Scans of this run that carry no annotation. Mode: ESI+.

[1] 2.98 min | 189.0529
strong (>30%): 105.031 172.084

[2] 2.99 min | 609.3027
strong (>30%): 267.156
medium (5-30%): 183.076 267.084 268.119 268.152 283.102 286.139 295.151 296.127 297.129 299.144 301.107 307.155 337.123 361.151 364.192 365.139 366.199 368.210 454.171 578.278
weak (<5%): 92.051 101.922 219.069 239.116 261.098 277.072 279.113 280.013 283.047 338.131 341.093 343.090 407.148 590.222 606.240

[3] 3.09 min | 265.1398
strong (>30%): 265.139
medium (5-30%): 205.074 249.121
weak (<5%): 93.062 125.053 155.102 165.056 203.111 205.055 205.169 206.083 207.139 217.070 225.142 232.021 235.075 245.057 263.067

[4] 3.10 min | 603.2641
strong (>30%): 185.077 227.062 233.076 245.053 255.080 263.080 337.103 365.098 365.129 415.161
medium (5-30%): 177.042 180.081 181.021 183.067 190.087 209.073 211.167 223.064 228.063 263.118 264.135 265.106 265.143 268.092 325.080 366.135 369.204 395.148 395.209 397.103 416.114 416.154 433.256 531.139 567.187 569.206

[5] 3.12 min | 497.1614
strong (>30%): 151.075 337.098 497.164
medium (5-30%): 107.047 133.082 149.050 161.063 183.030 187.119 189.075 202.043 213.039 239.145 259.111 261.101 261.121 281.151 299.138 303.090 317.191 329.123 337.039 339.094 343.071 347.094 353.154 357.117 369.071 378.200 414.191 425.022 425.225 429.007 443.276 494.133 495.193

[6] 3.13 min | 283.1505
strong (>30%): 283.147
medium (5-30%): 107.048 121.066 125.084 134.049 134.069 135.120 139.113 141.058 147.075 162.079 165.987 166.163 185.101 187.118 188.111 193.058 206.067 223.143 241.212 241.251 247.074 247.162 247.196 247.239 259.054 261.194 265.224 281.128
weak (<5%): 108.012 137.046 181.148 281.098

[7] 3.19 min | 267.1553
strong (>30%): 127.070 133.092 179.067 203.050 205.134 249.149 251.120 253.760 265.133
medium (5-30%): 249.116 263.083

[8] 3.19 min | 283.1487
strong (>30%): 283.147
medium (5-30%): 97.104 110.102 129.077 149.124 151.146 153.133 161.091 163.130 175.143 179.066 187.109 196.064 204.008 205.178 224.249 247.241 259.060 262.046 265.071 265.186 265.755 271.024 280.861 281.129 281.179

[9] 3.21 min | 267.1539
strong (>30%): 267.155
medium (5-30%): 85.025 135.040 144.100 161.087 167.060 180.060 185.024 215.146 217.013 229.102 249.101 249.145 265.122
weak (<5%): 138.053 139.099 221.070 224.985 233.122 249.185 251.192 252.886

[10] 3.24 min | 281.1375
strong (>30%): 107.050 281.134
medium (5-30%): 85.062 95.085 124.994 137.051 141.070 149.033 149.136 149.944 160.990 167.139 178.116 181.129 193.122 196.991 197.151 199.137 203.155 216.019 225.090 236.117 245.074 255.038 263.146 263.173 265.131 279.223
weak (<5%): 124.020

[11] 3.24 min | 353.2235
strong (>30%): 351.168 353.225
medium (5-30%): 106.042 163.079 178.126 193.073 229.049 238.125 238.995 257.074 259.072 279.146 281.128 286.007 293.172 309.186 316.246 333.140 335.222 336.188 343.019 350.372 351.009 351.079 351.101 351.130 351.221
weak (<5%): 241.826

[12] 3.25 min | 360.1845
strong (>30%): 163.073
medium (5-30%): 82.074 105.032 121.075 161.057 162.062 179.070 180.080 181.048 188.119 196.995 209.029 231.032 235.094 285.052 300.107 308.211 311.083 341.146 343.140 355.107
weak (<5%): 164.069 205.197 329.901

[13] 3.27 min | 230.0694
strong (>30%): 105.033 160.996 215.022 230.068
medium (5-30%): 106.029 106.041 123.049 131.089 144.973 149.062 150.063 151.061 163.025 179.003 181.035 196.765 197.014 198.022 208.065 212.093 225.045
weak (<5%): 98.909 106.006 145.021 160.962 181.005 181.105 207.060 209.030 214.105 214.965 223.015 224.041

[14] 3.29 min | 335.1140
strong (>30%): 105.033 197.014 230.070 267.055 285.056
medium (5-30%): 149.045 149.056 150.061 160.984 160.999 163.021 167.105 169.081 178.999 180.099 181.028 207.058 208.066 214.091 225.061 228.984 231.067 233.070 285.006 286.068 295.046 302.237 304.155 316.102 333.224
weak (<5%): 145.005 178.975 207.022 268.052 287.079 292.326

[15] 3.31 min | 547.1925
strong (>30%): 337.104
medium (5-30%): 233.079 338.107
weak (<5%): 233.037 234.073 303.070 334.187 335.179 337.024 337.207 338.043 338.193 339.109 340.096 353.199 544.309

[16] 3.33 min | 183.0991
strong (>30%): 183.097
medium (5-30%): 109.098 113.961 118.940 159.922 159.940 159.974 161.077 165.091 177.924

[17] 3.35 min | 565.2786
strong (>30%): 251.160 337.102
medium (5-30%): 233.071 251.108 252.163 253.170 337.044 338.090
weak (<5%): 97.064 178.082 192.040 225.063 231.109 234.094 237.098 250.149 251.070 253.159 267.058 267.147 301.137 313.100 321.170 335.121 339.103 340.146 352.138 355.094 355.159 357.157 365.132 367.161 371.109 461.167 472.745 563.193

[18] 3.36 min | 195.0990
strong (>30%): 195.096
medium (5-30%): 134.105 154.059 176.042

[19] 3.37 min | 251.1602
strong (>30%): 251.159
medium (5-30%): 98.084 105.038 135.049 161.973 217.111 235.151 249.151
weak (<5%): 233.051 237.034 246.061

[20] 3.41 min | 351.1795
strong (>30%): 235.104 349.176 351.180
medium (5-30%): 99.044 105.034 125.062 183.141 190.987 193.075 199.104 209.056 209.112 230.048 234.166 235.067 236.089 251.117 275.131 277.094 278.067 292.124 293.125 293.176 294.177 297.107 307.125 307.149 315.145 321.163 322.994 323.282 330.164 333.180 333.305 334.155 339.212

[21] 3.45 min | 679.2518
strong (>30%): 337.100 365.135
medium (5-30%): 338.107 365.058 366.139 367.143
weak (<5%): 83.045 152.043 166.063 170.103 181.043 184.064 221.084 259.177 265.148 283.045 290.162 297.204 313.179 336.187 336.956 336.990 338.023 338.066 358.836 363.144 363.171 363.203 363.230 365.242 387.010 419.131 432.126 595.339 676.176 677.353

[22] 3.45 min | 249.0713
strong (>30%): 129.050 249.070
medium (5-30%): 116.010 162.028 177.992 209.064 218.097 241.865 247.133
weak (<5%): 226.975

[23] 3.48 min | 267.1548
strong (>30%): 267.156
medium (5-30%): 109.065 111.088 153.058 165.084 167.065 197.112 203.138 206.083 212.983 215.010 223.162 226.049 231.139 232.142 249.142 250.116 251.154 265.180
weak (<5%): 173.142 179.073 189.074 234.172

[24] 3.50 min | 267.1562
strong (>30%): 267.155
medium (5-30%): 161.064 191.106 193.112 249.150 250.114

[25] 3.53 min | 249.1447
strong (>30%): 249.144
medium (5-30%): 118.031 179.009 206.122 220.059
weak (<5%): 160.035

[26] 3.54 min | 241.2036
strong (>30%): 81.061 97.095 123.119 127.116 163.082 164.080 170.118 215.005 225.158 234.992
medium (5-30%): 179.009 183.023 233.073

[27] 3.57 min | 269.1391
strong (>30%): 169.048 170.052 267.152
medium (5-30%): 81.074 84.039 91.931 141.056 153.046 171.057 178.096 181.121 183.076 198.006 209.007 209.087 218.081 233.041 237.122 253.182
weak (<5%): 170.191

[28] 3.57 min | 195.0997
strong (>30%): 195.096
medium (5-30%): 97.038 111.086 137.957

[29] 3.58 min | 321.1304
strong (>30%): 321.132
medium (5-30%): 85.027 105.037 113.085 143.100 167.069 167.151 184.004 203.049 209.073 222.074 235.097 249.140 295.027 303.248 305.184 319.170
weak (<5%): 161.088 285.170 291.134 304.213 319.129

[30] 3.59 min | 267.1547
strong (>30%): 267.153
medium (5-30%): 131.039 151.075 189.114 198.098 216.015 225.096 227.202 235.130 248.108 250.128

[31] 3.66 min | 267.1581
strong (>30%): 123.084 173.134 193.138 203.045 207.134 215.054 217.074 221.039 244.050 249.109 249.153 250.164
medium (5-30%): 196.842 235.121 248.102 253.074

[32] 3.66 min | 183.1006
strong (>30%): 113.961 125.054 125.093 142.948 156.140
medium (5-30%): 116.978

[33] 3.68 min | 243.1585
strong (>30%): 99.044 133.101 135.082 167.102 173.123 191.143 209.144
medium (5-30%): 85.065 92.059 93.068 95.083 96.049 98.993 107.084 109.065 109.105 115.068 119.080 121.107 123.077 123.109 134.105 139.110 147.105 149.084 149.135 155.109 163.108 167.068 168.896 173.041 192.111 192.133 201.192 210.156 225.150

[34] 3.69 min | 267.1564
strong (>30%): 267.155
medium (5-30%): 111.114 127.119 144.999 146.107 173.128 177.124 178.125 191.127 193.087 196.999 208.096 211.066 233.158 248.169 265.092 265.138 265.182
weak (<5%): 155.107 194.118 235.812

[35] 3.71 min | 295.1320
strong (>30%): 211.073 277.116
medium (5-30%): 93.065 105.037 107.036 131.027 150.886 171.113 181.117 193.071 199.066 201.164 203.057 203.082 204.998 212.084 215.025 217.011 221.132 231.105 234.071 235.121 236.078 237.079 237.096 238.092 251.084 253.089 259.100 262.098 273.083 277.169 277.221 279.189 293.170 293.292

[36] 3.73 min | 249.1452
strong (>30%): 249.144
medium (5-30%): 123.082
weak (<5%): 197.011 207.081 215.015 215.141 231.010 231.102 247.130

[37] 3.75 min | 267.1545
strong (>30%): 267.151
medium (5-30%): 112.071 131.076 139.069 141.055 162.061 171.092 183.099 209.160 210.129 231.134 233.070 248.161 249.136 251.042 251.162 251.251 265.135
weak (<5%): 122.903 225.079 251.119 263.049 265.179

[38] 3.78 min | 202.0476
strong (>30%): 202.046
medium (5-30%): 125.102 137.094 165.212 175.072 176.982 179.008 181.034 197.017

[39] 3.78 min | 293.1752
strong (>30%): 293.176
medium (5-30%): 99.045 109.094 121.066 127.117 129.057 135.087 165.100 179.104 183.098 189.106 193.124 199.157 199.933 209.073 209.151 212.182 223.782 231.163 232.175 233.149 254.962 267.039 275.170 276.112 276.167 277.199 291.116 291.218
weak (<5%): 133.065 195.043

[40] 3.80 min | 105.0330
strong (>30%): 105.036
medium (5-30%): 105.000
weak (<5%): 104.061

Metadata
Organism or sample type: Homo sapiens
Acquired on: maXis
Method: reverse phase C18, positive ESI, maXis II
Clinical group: deceased
Extract: 80% methanol
Material: skin swab
Treatment: decomposition of donor body outdoors
Data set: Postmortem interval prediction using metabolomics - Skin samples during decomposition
